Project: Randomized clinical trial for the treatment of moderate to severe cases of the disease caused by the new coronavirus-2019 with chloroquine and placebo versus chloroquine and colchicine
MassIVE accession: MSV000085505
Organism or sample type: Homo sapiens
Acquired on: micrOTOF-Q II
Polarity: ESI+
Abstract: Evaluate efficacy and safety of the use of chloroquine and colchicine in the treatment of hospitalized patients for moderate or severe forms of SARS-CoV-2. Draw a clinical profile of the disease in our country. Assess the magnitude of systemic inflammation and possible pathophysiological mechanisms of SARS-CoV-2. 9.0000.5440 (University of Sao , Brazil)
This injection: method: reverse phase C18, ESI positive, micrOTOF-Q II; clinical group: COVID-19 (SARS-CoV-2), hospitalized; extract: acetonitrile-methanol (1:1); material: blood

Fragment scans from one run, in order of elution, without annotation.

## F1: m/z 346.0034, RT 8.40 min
99.967 53
111.857 87
112.106 405
115.977 140
118.951 132
130.919 148
221.058 159
248.000 136
258.033 132
263.032 144
286.035 106
293.196 174
299.039 163
300.035 136
302.018 999
302.927 49
303.017 242
303.886 114
304.244 53
306.716 49
320.904 129
335.957 132

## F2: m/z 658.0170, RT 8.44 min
99.081 421
120.076 685
131.110 392
153.997 441
292.178 362
295.953 470
302.111 441
316.154 999
322.922 362
357.174 519
367.436 598
375.181 480
398.772 401
419.287 392
461.811 411
472.927 441
509.919 362
520.256 411
525.807 392
536.877 372
544.006 362
546.836 401

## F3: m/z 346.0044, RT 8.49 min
112.096 726
113.097 273
116.977 76
126.003 229
189.028 131
258.041 251
259.017 218
294.702 71
299.056 120
299.892 60
301.102 175
301.302 44
301.816 71
302.014 999
302.320 27
303.035 218
304.022 300
313.188 218
321.936 191
327.222 158
334.826 38

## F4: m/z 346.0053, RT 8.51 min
96.055 215
97.066 576
99.087 175
99.938 260
100.953 198
111.109 260
112.098 999
186.971 254
259.994 113
301.789 73
302.017 728
302.155 85
304.670 90
318.089 226

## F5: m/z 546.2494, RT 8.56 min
136.062 256
152.117 251
197.073 208
296.994 188
303.152 415
312.954 193
317.188 179
319.891 198
335.184 999
341.963 174
353.864 188
371.996 193
372.095 439
381.888 174
400.890 193
401.418 285
425.101 294
445.069 246
463.974 222
483.891 188
490.886 212
521.927 212

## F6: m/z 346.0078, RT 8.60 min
97.076 211
99.944 135
100.953 135
112.096 580
113.099 230
114.930 81
186.043 166
258.023 54
265.103 59
276.032 180
284.011 140
302.025 999
302.700 40
303.010 95
304.038 185
304.922 162
308.982 189

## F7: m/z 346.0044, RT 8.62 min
95.067 155
97.013 39
98.030 62
111.980 118
112.101 490
114.924 164
116.945 30
119.072 72
121.060 105
134.982 148
154.019 158
258.032 171
259.037 230
260.312 30
285.216 145
300.331 69
302.018 999
303.912 72
323.964 95
325.385 56
338.826 30
344.003 82

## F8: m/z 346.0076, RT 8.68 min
56.032 232
97.064 287
97.959 256
99.088 999
100.916 225
112.104 697
113.088 85
123.018 294
145.979 256
260.042 380
264.839 139
283.098 108
299.026 271
301.821 93
302.036 697
302.918 108
303.006 302
313.107 318
319.965 209
344.071 155
346.005 240

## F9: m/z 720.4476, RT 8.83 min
96.042 175
102.076 145
103.052 145
144.107 181
288.171 567
290.185 201
298.034 165
318.939 158
346.015 221
357.198 152
377.184 165
383.240 218
415.260 320
544.312 195
544.875 165
547.864 148
566.994 162
576.370 999
577.381 574
592.045 175
602.389 350
720.454 735

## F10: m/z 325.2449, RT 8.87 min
91.046 223
95.083 178
99.037 205
105.062 415
107.097 196
122.067 241
131.076 174
133.051 170
150.907 134
169.827 125
212.148 259
273.194 999
285.985 40
290.032 143
290.190 147
290.351 45
291.187 120
302.917 85
325.247 165

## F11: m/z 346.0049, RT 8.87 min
82.951 176
97.073 296
98.968 203
112.102 571
113.020 71
113.964 209
129.994 214
258.039 132
264.964 225
266.094 258
279.009 209
298.956 148
300.021 148
301.672 44
302.028 999
303.025 417
305.019 88
307.036 214
309.841 187
328.192 225
344.058 181

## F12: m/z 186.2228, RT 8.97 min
54.963 64
116.968 488
117.971 999
128.148 320
130.155 352
132.957 424
153.949 384

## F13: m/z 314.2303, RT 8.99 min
92.906 22
100.102 150
118.997 33
133.048 166
134.959 108
143.109 103
262.976 128
267.000 39
274.801 92
286.133 86
298.096 169
300.010 42
300.138 94
305.065 42
312.711 61
314.229 999

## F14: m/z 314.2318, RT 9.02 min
153.133 80
155.139 109
238.283 64
255.166 97
256.257 64
288.113 14
314.232 999

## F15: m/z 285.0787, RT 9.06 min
91.045 980
100.997 832
104.058 999
105.027 888
106.042 758
117.046 777
118.053 166
119.079 721
125.034 592
127.011 462
145.121 296
165.067 555
255.318 185

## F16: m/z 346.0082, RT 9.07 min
95.053 352
96.963 120
97.072 472
98.084 277
112.098 999
114.946 379
115.971 333
118.932 370
118.999 379
156.983 416
171.995 398
229.990 481
295.013 352
300.958 453
301.746 176
302.022 869
303.014 296
303.925 166
310.990 444
327.199 157
331.894 250
343.326 148

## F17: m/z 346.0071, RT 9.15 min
100.952 105
101.935 27
111.086 144
112.096 999
148.121 105
162.094 138
171.026 129
242.995 90
254.915 30
262.965 200
263.302 45
274.840 120
300.185 123
302.003 185
303.040 144
322.164 102
327.204 141
328.190 108
329.366 15
330.295 27
346.009 197

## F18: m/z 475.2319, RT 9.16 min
107.079 217
116.066 177
121.059 287
135.104 195
142.060 225
145.060 181
158.128 190
161.087 177
277.147 615
278.147 199
279.162 605
280.174 380
281.190 623
288.149 225
293.172 676
303.176 376
309.180 530
315.978 212
321.179 999
339.202 504
413.032 181
457.203 597

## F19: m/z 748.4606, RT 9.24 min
110.067 180
115.072 216
116.072 221
127.067 198
144.097 235
303.193 212
308.203 184
346.015 308
391.273 207
417.019 189
450.264 203
519.064 272
525.281 180
556.074 322
558.319 635
578.138 221
589.199 248
590.383 999
591.389 548
689.291 189
699.396 285
716.412 318

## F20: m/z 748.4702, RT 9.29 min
105.067 177
114.087 126
116.090 180
158.114 329
176.124 155
285.139 132
345.999 168
377.761 132
391.925 132
414.287 164
454.869 155
513.331 151
553.271 129
558.364 374
583.581 148
590.388 915
591.394 316
593.938 122
602.913 129
679.829 171
713.799 135
748.479 999

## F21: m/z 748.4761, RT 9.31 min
98.089 201
116.081 356
158.110 181
277.130 118
326.931 113
339.865 105
361.273 123
365.239 135
397.810 115
508.812 171
533.902 105
554.364 110
558.353 130
559.366 128
590.389 999
591.391 289
617.894 115
689.828 120
691.998 128
701.791 113
716.420 135
746.505 105

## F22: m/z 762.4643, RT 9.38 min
75.047 177
99.084 212
100.069 361
116.089 361
121.079 146
158.117 246
298.090 146
318.136 156
349.190 166
397.211 160
429.256 166
450.945 166
554.338 187
558.804 146
572.346 673
573.352 177
600.303 166
604.366 160
631.870 191
712.356 205
730.417 232
762.472 999

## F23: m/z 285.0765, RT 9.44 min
98.978 14
100.982 19
103.080 6
104.047 58
105.023 10
116.038 18
117.055 32
118.005 21
118.054 21
119.063 24
127.005 24
133.952 25
257.067 9
258.090 33
259.088 22
285.077 999

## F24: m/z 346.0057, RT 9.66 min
97.072 999
99.083 257
100.954 290
112.111 304
125.960 230
251.158 149
263.302 54
268.881 290
284.026 149
285.843 81
286.921 283
287.208 250
302.009 621
302.286 142
302.976 122
303.291 67
305.095 216
307.128 175
315.943 108
343.884 189

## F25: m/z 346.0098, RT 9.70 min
111.109 328
112.097 999
116.976 99
128.020 198
133.014 252
135.960 275
148.814 76
179.040 53
263.715 198
286.851 145
295.172 412
302.014 496
303.009 191
305.669 175
305.959 61
316.974 343
327.040 313
327.214 343
329.873 313
330.353 99
331.236 244

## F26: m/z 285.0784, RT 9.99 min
92.864 18
107.945 33
116.043 30
117.053 82
139.026 42
150.027 40
162.992 35
164.000 38
170.992 24
220.176 24
257.939 14
259.079 24
285.079 999

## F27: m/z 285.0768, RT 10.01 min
91.049 23
100.990 31
112.995 25
114.987 28
117.053 101
117.921 8
118.057 79
119.071 34
120.924 16
125.009 79
131.057 18
144.988 16
213.156 35
256.066 29
257.084 51
259.050 22
285.075 999

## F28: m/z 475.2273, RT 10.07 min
93.064 192
101.018 383
105.066 144
115.048 103
119.076 145
121.061 152
135.078 247
261.119 103
265.147 239
277.152 232
279.163 615
292.171 103
293.187 138
303.174 620
304.187 108
321.182 999
322.184 112
323.182 108
339.195 599
340.197 146
457.221 780
458.221 238

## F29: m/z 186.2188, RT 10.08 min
97.975 321
118.960 348
120.085 128
120.935 73
128.150 284
130.151 999

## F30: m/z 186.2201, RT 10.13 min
116.964 999
183.908 330

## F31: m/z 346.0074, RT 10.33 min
95.077 390
97.073 258
99.047 331
111.093 298
112.094 542
113.101 311
118.932 165
162.013 159
167.019 205
258.017 232
259.873 232
264.991 291
282.238 225
284.127 271
295.284 265
300.036 251
302.010 999
302.114 278
303.004 179
329.192 159
332.098 159
344.236 318

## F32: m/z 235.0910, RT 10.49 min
97.955 245
102.052 999
105.072 251
131.000 168
151.966 142

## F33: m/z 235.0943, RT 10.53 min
102.051 999
104.141 43
109.099 228
128.981 228

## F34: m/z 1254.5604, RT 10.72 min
101.070 94
102.049 136
104.053 115
110.068 219
120.078 999
121.083 93
129.100 468
132.099 181
136.072 296
143.113 99
284.123 152
559.279 68
875.766 71
912.816 69
1243.643 71
1245.811 69
1249.819 69
1250.626 68
1250.839 68
1251.542 104
1252.547 92
1254.547 105

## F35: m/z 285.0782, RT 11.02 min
67.088 35
98.096 7
98.998 37
104.037 14
113.955 33
115.011 46
117.006 17
144.054 20
144.138 6
167.067 36
179.018 22
180.078 30
211.980 23
246.966 7
255.063 23
256.064 25
257.075 84
259.069 32
274.067 35
285.074 999

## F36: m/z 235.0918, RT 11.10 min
91.042 311
92.058 118
102.047 999
212.968 118

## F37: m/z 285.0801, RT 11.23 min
90.957 758
98.987 647
100.990 925
104.122 166
105.025 888
113.045 518
114.029 795
116.040 555
117.045 685
125.039 573
152.187 185
154.035 685
257.087 962
258.118 573
259.080 999
266.088 203

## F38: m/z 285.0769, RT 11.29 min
44.966 11
93.974 44
104.043 39
114.043 49
116.043 79
116.941 30
117.067 37
118.069 30
119.067 44
122.026 56
125.008 45
126.015 47
139.877 15
145.071 47
154.031 34
236.028 12
257.084 60
265.150 17
265.284 16
269.059 32
285.076 999

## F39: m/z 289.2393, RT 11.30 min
139.181 94
170.053 65
272.811 47
285.806 47
287.079 999

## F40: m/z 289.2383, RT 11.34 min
106.072 284
115.960 358
116.984 84
117.044 400
129.084 389
259.135 168
260.077 63
286.077 158
287.061 999

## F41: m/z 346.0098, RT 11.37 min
96.058 134
97.069 193
99.083 160
112.103 178
112.976 89
121.028 999
128.942 104
135.087 30
136.020 178
137.973 104
143.997 78
258.041 78
266.022 123
277.865 93
286.917 67
302.012 297
303.012 89
310.985 67
323.886 74
328.195 141
341.901 141

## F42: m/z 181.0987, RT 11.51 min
97.978 193
102.040 221
115.048 307
165.065 999
166.082 357
178.974 107

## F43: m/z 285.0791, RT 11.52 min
89.009 8
90.042 26
91.046 21
98.987 21
102.936 25
104.060 37
105.028 31
107.079 29
112.081 31
116.051 32
118.068 21
119.069 45
141.048 23
143.040 27
166.000 22
194.107 20
241.261 9
257.089 28
259.083 20
285.076 999

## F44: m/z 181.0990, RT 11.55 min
96.972 75
104.055 164
115.050 999
116.055 360
126.043 151
128.056 164
139.052 621
141.061 75
164.063 226
165.075 231
166.074 466
177.068 271
178.095 231

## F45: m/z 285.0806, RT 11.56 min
46.921 267
91.049 633
92.051 394
98.888 127
117.055 563
118.062 999
141.035 633
214.033 732
257.080 816

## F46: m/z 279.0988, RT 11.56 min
90.895 823
99.936 263
126.009 472
128.058 560
128.973 439
149.026 999
260.065 516

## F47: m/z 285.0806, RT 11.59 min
91.046 320
92.894 66
104.047 452
105.064 575
114.009 349
116.045 330
117.051 999
119.066 585
131.103 170
140.044 85
143.048 255
165.005 358
257.087 424
259.069 387

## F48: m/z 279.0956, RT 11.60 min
95.004 999
129.016 684
152.066 946
166.070 841
263.322 342

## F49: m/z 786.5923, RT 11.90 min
110.065 96
129.105 94
308.146 106
310.139 64
337.781 79
354.101 99
365.184 111
412.374 94
448.912 74
486.293 67
521.839 62
537.327 69
539.304 114
561.396 84
586.679 64
604.878 84
609.885 92
630.908 67
700.008 67
703.857 67
759.546 74
786.593 999

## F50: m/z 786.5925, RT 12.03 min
104.094 976
169.096 613
202.015 908
329.174 863
343.125 976
367.119 999
382.205 908
390.891 658
391.956 953
395.234 863
443.273 840
457.222 726
465.357 636
504.287 749
545.282 681
559.381 636
579.217 636
609.209 658
637.315 772
665.037 885
730.381 613
743.891 999

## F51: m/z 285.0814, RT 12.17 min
89.034 39
91.066 39
113.006 36
117.055 45
119.064 39
130.057 51
151.024 26
154.044 18
156.047 12
180.042 40
199.182 24
206.085 35
220.255 34
239.050 20
257.258 17
269.051 28
269.978 25
285.079 999

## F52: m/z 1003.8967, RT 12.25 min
102.048 162
105.062 158
110.065 999
120.078 763
129.097 797
130.067 316
342.169 145
392.164 140
461.238 145
462.218 222
463.183 156
539.265 169
550.264 185
579.807 154
651.308 154
671.376 265
693.785 147
699.371 156
731.412 151
735.515 154
838.770 145
944.851 154

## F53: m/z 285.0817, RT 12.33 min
89.019 153
100.945 176
103.035 247
104.037 259
104.997 106
110.096 447
116.045 823
118.060 482
129.040 376
193.081 505
226.982 118
246.856 376
256.884 94
257.080 999
263.048 223

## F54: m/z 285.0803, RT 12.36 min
92.047 48
117.050 45
118.063 93
119.077 51
127.088 14
143.077 40
192.072 36
253.861 31
254.068 30
259.071 36
285.078 999

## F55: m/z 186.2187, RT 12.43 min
116.965 999
117.220 140
129.613 126

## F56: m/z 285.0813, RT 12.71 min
88.938 28
90.040 28
91.045 27
92.053 49
116.036 7
118.063 34
119.083 18
126.008 34
131.056 49
138.000 26
243.041 33
255.072 22
257.098 51
258.077 26
269.044 46
282.985 21
285.079 999

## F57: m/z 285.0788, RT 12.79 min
89.033 66
96.036 28
105.034 32
117.060 48
118.061 50
125.017 29
125.058 34
127.030 46
139.015 37
257.070 17
258.074 28
267.987 17
285.077 999

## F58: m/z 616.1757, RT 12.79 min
369.946 21
408.915 26
444.043 23
483.109 25
484.112 28
497.146 46
498.145 511
499.148 224
500.143 28
501.139 142
502.127 54
515.164 25
515.601 22
533.124 22
549.214 26
555.137 27
557.157 293
558.162 123
559.187 21
560.142 124
614.187 61
616.171 999

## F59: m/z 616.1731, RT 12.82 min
357.789 12
469.120 12
483.126 17
484.121 43
495.138 16
496.151 15
497.138 57
498.147 380
499.152 173
500.146 41
501.134 145
502.130 13
517.126 12
527.121 15
555.157 22
557.158 357
558.160 87
559.165 41
560.140 72
561.142 14
614.173 78
616.171 999

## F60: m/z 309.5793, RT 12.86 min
250.055 999
257.070 530
257.993 80
267.077 371
269.827 150
274.874 71
279.072 195
280.074 548
286.957 124
290.952 336
298.856 71

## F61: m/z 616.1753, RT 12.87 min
469.100 10
481.139 8
483.124 21
484.130 23
496.149 14
497.141 58
497.842 8
498.146 440
499.150 163
500.149 40
501.141 66
502.126 16
542.137 11
555.160 15
556.141 14
557.162 269
558.165 88
559.151 31
560.146 39
561.161 11
614.177 50
616.173 999

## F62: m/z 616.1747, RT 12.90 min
468.113 8
483.131 15
484.121 10
485.136 10
496.159 32
497.142 62
498.147 496
498.711 8
499.149 190
500.149 18
501.130 73
502.128 10
515.139 13
516.147 8
542.128 8
557.157 286
558.167 132
558.380 10
559.159 24
560.148 34
614.171 56
616.174 999

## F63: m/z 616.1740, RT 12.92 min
483.126 25
484.137 7
485.134 12
496.150 24
497.138 64
497.927 8
498.146 497
498.553 8
499.148 185
500.153 29
501.129 82
502.118 10
539.144 12
555.170 9
556.156 10
557.160 345
558.163 136
559.172 21
560.147 38
561.138 9
614.173 51
616.174 999
